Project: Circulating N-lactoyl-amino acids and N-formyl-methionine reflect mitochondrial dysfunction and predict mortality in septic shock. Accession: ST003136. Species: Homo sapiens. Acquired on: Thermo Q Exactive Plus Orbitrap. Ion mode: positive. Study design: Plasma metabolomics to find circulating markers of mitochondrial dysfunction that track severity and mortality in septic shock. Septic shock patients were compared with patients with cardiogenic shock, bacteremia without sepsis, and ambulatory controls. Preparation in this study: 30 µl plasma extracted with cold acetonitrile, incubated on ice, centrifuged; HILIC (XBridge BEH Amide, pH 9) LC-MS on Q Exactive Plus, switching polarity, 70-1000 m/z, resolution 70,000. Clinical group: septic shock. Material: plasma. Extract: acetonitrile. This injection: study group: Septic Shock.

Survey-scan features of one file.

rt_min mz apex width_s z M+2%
1.43 81.045 1.5e7 5 - -
1.44 96.044 2.9e6 3 - -
1.46 232.028 2.6e8 5 1 4
1.46 249.054 5.1e7 5 1 5
1.46 477.224 6.2e6 3 1 -
1.46 460.198 5.1e6 3 1 -
1.46 110.060 3.7e6 5 - -
1.46 518.251 3.7e6 3 1 -
1.46 153.074 3.2e6 7 - -
1.48 346.122 1.4e7 5 1 4
1.48 834.600 1.3e7 6 1 -
1.48 792.589 6.3e6 6 1 -
1.48 314.139 5.4e6 5 1 -
1.48 182.081 4.7e6 7 1 -
1.48 273.054 4.3e6 6 1 -
1.48 832.585 3.9e6 6 1 -
1.48 363.216 3.1e6 6 1 -
1.48 820.620 2.7e6 6 1 -
1.48 818.605 2.6e6 6 1 -
1.50 810.600 6.2e7 6 1 18
1.50 806.569 5.2e7 5 1 -
1.50 808.584 4.5e7 6 1 -
1.50 262.038 1.6e7 7 1 4
1.50 794.605 1.6e7 7 1 21
1.50 768.589 8.6e6 7 1 26
1.50 766.574 8.2e6 6 1 -
1.50 378.112 6.1e6 6 1 -
1.50 279.065 5.1e6 8 1 4
1.50 90.065 3.1e6 5 - -
1.50 796.583 2.2e6 6 1 25
1.52 782.570 1.8e8 6 1 -
1.52 784.583 7.2e7 7 1 -
1.52 780.554 1.6e7 6 1 -
1.52 86.950 1.0e7 5 - -
1.52 87.062 5.1e6 5 1 -
1.54 758.570 2.6e8 7 1 30
1.54 786.600 5.6e7 9 1 14
1.54 84.284 1.5e7 6 - -
1.54 756.554 1.3e7 6 1 -
1.54 84.395 7.0e6 7 1 -
1.54 172.097 2.9e6 7 1 -
1.54 87.174 2.9e6 7 - -
1.54 87.398 2.7e6 7 - -
1.54 84.508 2.6e6 3 - -
1.54 772.585 2.6e6 9 1 -
1.54 184.073 2.3e6 15 1 -
1.56 732.554 1.2e7 7 1 26
1.58 195.088 2.8e6 6 - -
1.60 392.183 2.5e6 3 1 -
1.60 370.087 2.2e6 3 1 39
1.62 310.217 3.2e8 3 1 2
1.62 316.154 3.6e7 8 1 2
1.62 703.574 1.9e7 6 1 11
1.62 701.559 1.9e7 6 1 -
1.62 403.361 1.7e7 3 1 3
1.62 426.358 9.7e6 3 - -
1.62 214.090 7.6e6 7 1 5
1.62 265.159 6.1e6 3 1 -
1.62 729.590 6.1e6 5 1 30
1.62 400.342 5.3e6 3 1 -
1.62 424.342 4.4e6 3 1 -
1.62 199.108 4.4e6 9 - -
1.62 811.667 4.2e6 6 1 -
1.62 675.543 3.7e6 5 1 12
1.62 398.326 3.2e6 5 1 -
1.62 362.117 2.5e6 6 1 -
1.64 278.190 4.6e7 6 1 2
1.64 114.091 3.0e6 8 - -
1.66 381.367 1.5e7 6 1 3
1.68 370.295 7.4e6 5 1 -
1.68 264.175 3.9e6 5 1 -
1.68 156.102 2.7e6 5 - -
1.68 568.339 2.4e6 6 1 -
1.70 524.371 3.7e7 5 1 5
1.70 544.340 1.8e7 6 1 -
1.70 368.279 6.3e6 5 1 -
1.70 546.356 3.8e6 5 1 -
1.71 522.356 3.6e7 5 1 -
1.71 344.279 3.1e6 5 1 -
1.73 496.340 1.4e8 6 1 4
1.73 535.197 1.0e8 6 1 3
1.73 518.171 4.8e7 6 1 3
1.73 520.340 3.9e7 6 1 -
1.73 160.042 2.9e6 32 1 4
1.73 526.293 2.3e6 6 1 -
1.75 342.264 6.4e6 6 1 1
1.75 502.293 2.3e6 7 1 -
1.77 494.324 5.7e6 7 1 -
1.79 156.102 2.5e6 8 1 -
1.81 100.076 1.0e8 5 1 -
1.81 249.097 3.1e6 9 1 -
1.83 403.361 4.2e6 5 1 3
1.85 101.079 5.7e6 8 1 -
1.87 100.076 9.8e7 6 1 -
1.87 381.367 4.8e6 9 1 3
1.89 140.107 5.3e6 12 1 -
1.89 158.118 3.9e6 12 1 -
1.93 207.059 5.0e7 15 1 5
1.93 724.221 3.1e6 14 1 14
1.93 540.152 2.4e6 34 1 -
